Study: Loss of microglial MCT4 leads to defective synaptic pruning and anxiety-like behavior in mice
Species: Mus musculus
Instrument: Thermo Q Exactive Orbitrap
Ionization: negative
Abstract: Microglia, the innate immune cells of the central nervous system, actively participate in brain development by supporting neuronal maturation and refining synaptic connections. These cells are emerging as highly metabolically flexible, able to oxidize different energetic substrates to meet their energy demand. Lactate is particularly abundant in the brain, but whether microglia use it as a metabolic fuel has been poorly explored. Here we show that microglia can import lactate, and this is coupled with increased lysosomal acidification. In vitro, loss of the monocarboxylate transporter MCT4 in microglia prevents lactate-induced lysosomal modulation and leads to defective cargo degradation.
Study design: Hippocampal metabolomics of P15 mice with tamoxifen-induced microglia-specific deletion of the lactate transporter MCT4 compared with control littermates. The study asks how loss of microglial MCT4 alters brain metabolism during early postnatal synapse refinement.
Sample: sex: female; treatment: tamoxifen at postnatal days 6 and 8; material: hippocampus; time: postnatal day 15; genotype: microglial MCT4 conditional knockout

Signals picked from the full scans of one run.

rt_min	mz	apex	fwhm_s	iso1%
0.06	144.040	3.1e3	9	-
0.06	104.017	3.1e3	13	-
0.06	189.974	3.2e3	2	-
0.12	196.909	4.3e3	29	-
0.12	194.914	3.0e3	20	-
0.13	82.028	6.6e4	10	-
0.13	96.959	6.3e4	6	-
0.13	172.141	3.5e3	25	-
0.13	186.899	3.4e3	11	-
0.13	238.912	3.4e3	6	-
0.13	159.040	3.2e3	16	-
0.13	150.001	3.0e3	8	-
0.14	86.023	9.2e4	16	-
0.14	91.029	6.2e4	5	-
0.14	130.058	3.4e3	10	-
0.14	159.066	3.1e3	24	-
0.14	164.956	3.0e3	22	-
0.17	285.083	3.0e3	21	-
0.20	91.029	6.0e4	4	-
0.20	178.978	3.2e3	28	-
0.20	227.041	3.2e3	21	-
0.20	119.060	3.0e3	14	-
0.21	275.880	3.7e3	27	-
0.21	170.081	3.0e3	4	-
0.21	311.013	3.0e3	15	-
0.22	95.979	6.4e4	10	-
0.22	196.905	8.3e3	22	-
0.22	290.894	3.8e3	25	-
0.22	144.029	3.6e3	5	-
0.22	173.081	3.2e3	28	-
0.23	277.874	3.0e3	6	-
0.24	99.990	1.5e4	2	-
0.24	198.900	3.7e3	28	-
0.24	139.014	3.2e3	11	-
0.25	198.953	3.8e3	16	-
0.25	228.964	3.2e3	14	-
0.26	96.959	6.5e4	14	-
0.26	113.034	6.2e4	10	-
0.26	91.029	5.9e4	3	-
0.27	137.023	4.0e3	15	-
0.30	91.029	5.8e4	3	-
0.30	136.968	3.9e3	24	-
0.31	157.005	3.3e3	16	-
0.32	82.028	6.6e4	10	-
0.32	197.902	8.4e3	24	-
0.32	214.948	4.2e3	6	-
0.32	125.023	3.4e3	22	-
0.34	194.988	3.5e3	17	-
0.34	180.972	3.4e3	4	-
0.34	180.965	3.1e3	11	-
0.35	186.899	3.5e3	11	-
0.35	208.934	3.0e3	2	-
0.36	96.968	7.5e4	2	-
0.36	91.029	5.5e4	4	-
0.37	116.923	7.5e3	3	-
0.37	165.931	4.6e3	19	-
0.37	139.039	3.2e3	13	-
0.39	83.049	3.2e3	15	-
0.40	99.924	1.3e4	23	-
0.41	311.013	3.3e3	10	-
0.41	89.924	5.3e3	8	-
0.41	158.949	3.0e3	15	-
0.42	130.094	3.6e3	27	-
0.42	115.002	3.5e3	6	-
0.43	154.910	3.7e3	5	-
0.43	87.027	3.7e3	11	-
0.43	258.922	3.6e3	25	-
0.43	164.888	3.5e3	5	-
0.43	238.912	3.3e3	19	-
0.43	235.978	3.3e3	12	-
0.43	97.028	3.0e3	20	-
0.44	100.998	6.9e4	6	-
0.44	91.029	5.2e4	5	-
0.44	141.984	6.4e3	7	-
0.44	172.885	4.3e3	14	-
0.44	116.024	3.7e3	5	-
0.44	123.030	3.0e3	3	-
0.45	95.979	5.5e4	6	-
0.45	95.023	5.4e4	16	-
0.45	172.993	1.6e4	9	-
0.45	109.940	3.5e3	17	-
0.45	108.044	3.3e3	6	-
0.45	82.016	3.2e3	5	-
0.46	84.989	9.8e4	5	-
0.46	126.904	3.8e3	6	-
0.46	159.101	3.1e3	7	-
0.47	158.977	7.6e3	8	-
0.47	179.946	3.7e3	27	-
0.47	222.120	3.6e3	3	-
0.47	299.098	3.0e3	10	-
0.47	208.960	6.9e3	8	-
0.47	94.982	6.3e3	6	-
0.47	130.982	4.9e3	10	-
0.47	189.974	4.5e3	8	-
0.48	256.959	4.0e3	16	-
0.49	144.998	5.4e3	16	-
0.49	159.014	4.0e3	11	-
0.50	199.918	5.2e3	20	-
0.50	162.954	3.4e3	18	-
0.50	145.061	3.2e3	4	-
0.51	216.051	5.1e4	3	-
0.51	342.044	5.1e4	2	-
0.51	216.853	3.0e4	2	-
0.51	240.051	2.1e4	2	-
0.51	217.853	3.9e3	6	-
0.52	370.056	4.3e4	2	-
0.52	607.173	3.8e4	2	-
0.52	200.055	3.7e4	3	-
0.52	289.067	3.6e4	2	-
0.52	201.561	2.5e4	3	-
0.52	144.029	8.3e3	1	-
0.52	353.004	1.7e4	2	-
0.52	128.526	1.3e4	2	-
0.53	479.108	7.0e4	2	-
0.53	478.131	6.2e4	2	-
0.53	401.050	4.3e4	1	-
0.53	500.113	4.1e4	1	-
0.53	462.066	3.5e4	2	-
0.53	293.990	3.4e4	2	-
0.53	405.008	2.8e4	2	-
0.53	276.963	2.7e4	2	-
0.53	406.005	2.5e4	1	-
0.53	244.046	2.0e4	3	-
0.53	289.981	1.7e4	2	-
0.53	152.985	1.4e4	1	-
0.53	151.525	1.4e4	2	-
0.53	131.046	1.2e4	1	-
0.53	242.028	9.9e4	2	-
0.53	272.008	8.8e4	2	-
0.53	349.088	8.5e4	2	20
0.53	257.993	8.0e4	2	-
0.53	330.044	6.7e4	1	-
0.53	247.057	6.5e4	2	-
0.53	282.521	6.5e4	2	-
0.53	232.939	6.2e4	2	-
0.53	306.066	6.1e4	3	-
0.53	271.971	5.3e4	2	-
0.53	281.045	5.2e4	2	-
0.53	302.099	4.5e4	2	-
0.53	307.958	4.4e4	2	-
0.53	236.023	4.2e4	2	-
0.53	604.069	4.1e4	1	-
0.53	387.035	3.9e4	2	-
0.53	184.985	3.9e4	2	-
0.53	231.061	3.7e4	2	-
0.53	210.028	3.7e4	3	-
0.53	256.043	3.6e4	2	-
0.53	421.987	3.2e4	1	-
0.53	422.985	3.2e4	2	-
0.53	628.055	3.2e4	2	-
0.53	194.996	3.0e4	1	-
0.53	98.954	2.9e4	2	-
0.53	435.119	2.8e4	1	-
0.53	536.068	2.8e4	2	-
0.53	402.994	2.8e4	2	-
0.53	376.042	2.7e4	2	-
0.53	587.029	1.8e4	2	-
0.53	353.029	1.7e4	2	-
0.54	497.092	9.6e4	1	-
0.54	112.039	9.0e4	2	-
0.54	336.050	7.8e4	2	-
0.54	456.052	7.5e4	1	-
0.54	111.007	7.4e4	4	-
0.54	176.526	7.1e4	3	-
0.54	145.049	6.5e4	2	-
0.54	563.113	6.1e4	1	-
0.54	317.098	5.9e4	2	-
0.54	429.020	5.6e4	2	-
0.54	328.937	5.3e4	1	-
0.54	393.043	4.7e4	1	-
0.54	306.960	4.4e4	2	-
0.54	558.064	4.1e4	2	-
0.54	358.947	4.1e4	2	-
0.54	533.102	3.9e4	1	-
0.54	182.995	3.5e4	2	-
0.54	131.034	3.1e4	2	-
0.54	293.942	2.9e4	1	-
0.54	290.979	2.8e4	2	-
0.54	306.040	2.6e4	2	-
0.54	588.074	2.5e4	1	-
0.54	309.039	2.5e4	2	-
0.54	338.988	2.4e4	3	-
0.54	246.939	2.2e4	2	-
0.54	167.521	2.2e4	2	-
0.54	243.062	2.2e4	2	-
0.54	352.045	2.2e4	2	-
0.54	100.932	2.2e4	3	-
0.54	205.035	2.1e4	2	-
0.54	144.065	2.0e4	1	-
0.54	360.048	2.0e4	2	-
0.54	258.073	1.5e4	2	-
0.55	243.027	6.1e4	2	-
0.55	583.057	5.2e4	2	-
0.55	399.009	3.3e4	1	-
0.55	261.038	2.9e4	2	-
0.55	99.044	2.5e4	3	-
0.55	302.044	2.4e4	1	-
0.55	293.999	9.7e4	1	-
0.55	199.000	8.1e4	3	-
0.55	138.979	6.0e4	3	-
